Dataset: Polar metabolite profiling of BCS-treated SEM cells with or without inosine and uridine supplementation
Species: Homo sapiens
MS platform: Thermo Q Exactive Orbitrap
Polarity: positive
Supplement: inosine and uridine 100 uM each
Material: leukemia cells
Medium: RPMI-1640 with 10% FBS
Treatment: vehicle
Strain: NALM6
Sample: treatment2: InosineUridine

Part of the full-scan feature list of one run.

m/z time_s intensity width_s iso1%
675.674 8 1.8e6 13 49
253.104 16 3.2e6 21 20
269.099 21 1.8e7 24 18
274.274 27 1.1e6 24 18
904.589 111 1.6e6 20 56
627.534 111 1.2e6 18 -
719.465 112 8.9e6 22 34
873.556 112 3.1e6 18 87
588.383 112 2.6e6 16 105
544.692 112 2.2e6 11 -
895.569 112 2.1e6 17 81
468.317 112 1.7e6 24 48
632.411 112 1.6e6 20 38
801.498 112 1.3e6 16 76
647.084 112 1.1e6 21 119
786.599 113 2.6e7 29 49
788.614 113 1.8e7 32 46
741.478 113 9.6e6 20 78
785.504 113 8.3e6 18 83
807.517 113 7.0e6 18 85
675.438 113 6.0e6 23 76
697.953 113 5.6e6 24 42
784.583 113 5.4e6 28 -
829.531 113 5.2e6 21 93
810.599 113 3.9e6 29 53
851.542 113 3.9e6 16 91
768.551 113 3.7e6 36 56
573.707 113 3.1e6 15 75
782.567 113 3.1e6 26 49
808.583 113 2.3e6 23 52
918.598 113 2.1e6 24 -
777.507 113 1.7e6 18 78
799.519 113 1.7e6 17 47
733.483 113 1.6e6 22 -
756.551 113 1.6e6 23 56
757.974 113 1.6e6 18 61
749.976 113 1.5e6 18 46
771.488 113 1.5e6 18 90
962.623 113 1.4e6 21 50
711.468 113 1.3e6 24 -
796.619 113 1.3e6 26 49
654.428 113 1.3e6 16 -
727.964 113 1.2e6 17 -
918.084 113 1.2e6 17 -
556.369 113 1.1e6 26 -
815.515 113 1.1e6 16 103
787.008 113 1.1e6 21 -
806.571 113 1.1e6 26 55
669.923 113 1.1e6 25 49
760.583 114 5.0e7 30 48
758.567 114 1.4e7 31 46
874.570 114 2.7e6 26 45
790.556 114 2.7e6 29 -
812.614 114 2.6e6 24 45
84.508 114 2.6e6 28 -
730.537 114 2.1e6 29 53
603.059 114 2.1e6 18 94
768.588 114 1.7e6 28 59
772.582 114 1.7e6 26 47
617.733 114 1.6e6 14 109
716.557 114 1.5e6 33 -
793.501 114 1.4e6 15 82
794.604 114 1.4e6 26 54
87.399 114 1.3e6 25 -
342.191 114 1.3e6 10 -
821.533 114 1.2e6 25 103
84.620 114 1.2e6 29 -
762.526 114 1.0e6 26 -
667.442 114 1.0e6 16 -
834.601 114 9.9e5 25 50
763.490 115 9.2e6 18 77
719.966 115 6.7e6 18 45
718.573 115 4.8e6 29 46
706.537 115 3.1e6 26 39
631.413 115 3.0e6 25 74
559.032 115 2.9e6 15 82
544.357 115 2.3e6 17 -
691.433 115 2.3e6 17 66
713.446 115 2.2e6 18 63
755.493 115 1.8e6 16 68
772.619 115 1.7e6 28 -
779.485 115 1.7e6 18 80
770.603 115 1.4e6 23 58
529.682 115 1.4e6 22 91
705.951 115 1.4e6 17 47
683.436 115 1.3e6 24 -
689.454 115 1.3e6 25 74
647.410 115 1.3e6 17 82
446.303 115 1.1e6 16 -
545.026 115 1.1e6 24 -
732.553 116 2.2e7 30 45
697.452 116 7.8e6 24 -
653.426 116 5.1e6 17 69
786.515 116 3.8e6 24 31
830.542 116 3.6e6 21 35
744.589 116 3.1e6 29 -
785.586 116 2.7e6 24 -
609.399 116 2.1e6 16 57
749.474 116 2.0e6 18 -
735.460 116 1.9e6 17 85
757.471 116 1.8e6 17 52
512.343 116 1.8e6 28 64
720.587 116 1.6e6 31 46
632.743 116 1.3e6 22 -
603.727 116 1.3e6 13 -
917.583 116 1.3e6 16 -
800.021 116 1.2e6 18 -
81.394 116 1.1e6 23 -
733.983 116 1.1e6 21 80
661.423 116 1.1e6 21 68
730.457 116 9.9e5 17 55
818.510 116 9.8e5 17 -
746.604 118 5.7e6 29 45
490.330 118 2.0e6 28 53
669.421 118 2.0e6 17 26
534.356 118 1.7e6 20 56
791.559 118 1.4e6 29 -
702.498 118 1.4e6 19 -
746.526 118 1.1e6 26 52
718.537 118 1.1e6 33 -
774.482 118 1.0e6 25 -
743.497 118 1.0e6 19 -
727.463 119 1.7e6 21 39
831.035 119 1.3e6 16 -
704.525 119 1.2e6 29 -
703.573 120 1.2e7 26 44
184.073 120 1.8e6 28 -
705.449 120 1.8e6 17 -
744.553 120 1.6e6 33 -
848.511 120 1.3e6 21 69
762.590 121 6.7e6 32 24
760.460 121 6.3e6 19 78
782.472 121 5.1e6 19 42
746.568 121 3.5e6 30 52
804.486 121 3.0e6 21 69
527.996 121 2.8e6 23 -
826.498 121 2.4e6 19 66
542.671 121 2.2e6 28 -
866.036 121 2.1e6 14 51
701.557 121 1.7e6 24 -
774.634 121 1.4e6 36 54
724.526 121 1.4e6 22 -
752.556 121 1.3e6 37 -
343.187 121 1.2e6 17 -
587.387 121 1.2e6 16 -
748.614 121 1.0e6 33 -
750.540 121 1.0e6 18 -
686.431 121 9.9e5 18 -
442.037 122 1.0e8 16 19
694.420 122 1.3e7 25 71
474.009 122 1.2e7 17 19
716.434 122 1.0e7 24 70
738.447 122 8.5e6 23 76
446.992 122 8.0e6 37 18
376.259 122 6.6e6 31 24
406.999 122 5.0e6 17 19
434.312 122 3.2e6 31 -
498.310 122 3.0e6 28 71
745.593 122 1.6e6 30 -
774.598 122 1.6e6 29 -
586.362 122 1.3e6 19 81
814.630 122 1.2e6 31 50
711.969 122 1.1e6 31 -
683.937 122 1.0e6 22 -
813.682 122 1.0e6 25 61
393.285 123 1.5e7 31 22
425.010 123 3.5e6 17 24
868.509 123 3.3e6 17 42
512.986 123 3.1e6 24 93
870.994 123 2.9e6 38 37
740.463 123 2.5e6 22 -
912.536 123 1.8e6 19 48
378.968 123 1.7e6 16 -
784.488 123 1.7e6 16 -
384.295 123 1.2e6 25 -
739.951 123 1.1e6 21 -
469.293 123 1.0e6 25 -
766.535 123 1.0e6 36 -
672.408 124 1.4e7 25 63
650.395 124 1.4e7 25 66
628.381 124 1.3e7 24 -
443.272 124 5.3e6 22 47
782.974 124 3.6e6 21 18
527.661 124 3.3e6 25 -
739.450 124 3.1e6 18 -
483.635 124 2.8e6 22 62
557.011 124 2.3e6 21 69
509.312 124 1.7e6 18 -
401.262 124 1.4e6 23 -
524.371 124 1.3e6 23 -
695.925 124 1.3e6 24 -
629.886 124 1.1e6 25 52
770.564 124 1.0e6 29 -
736.432 126 1.1e7 22 35
780.457 126 8.1e6 21 40
399.248 126 7.7e6 32 32
824.484 126 5.6e6 17 42
696.436 126 3.6e6 23 -
357.235 126 1.8e6 18 -
571.686 126 1.6e6 25 93
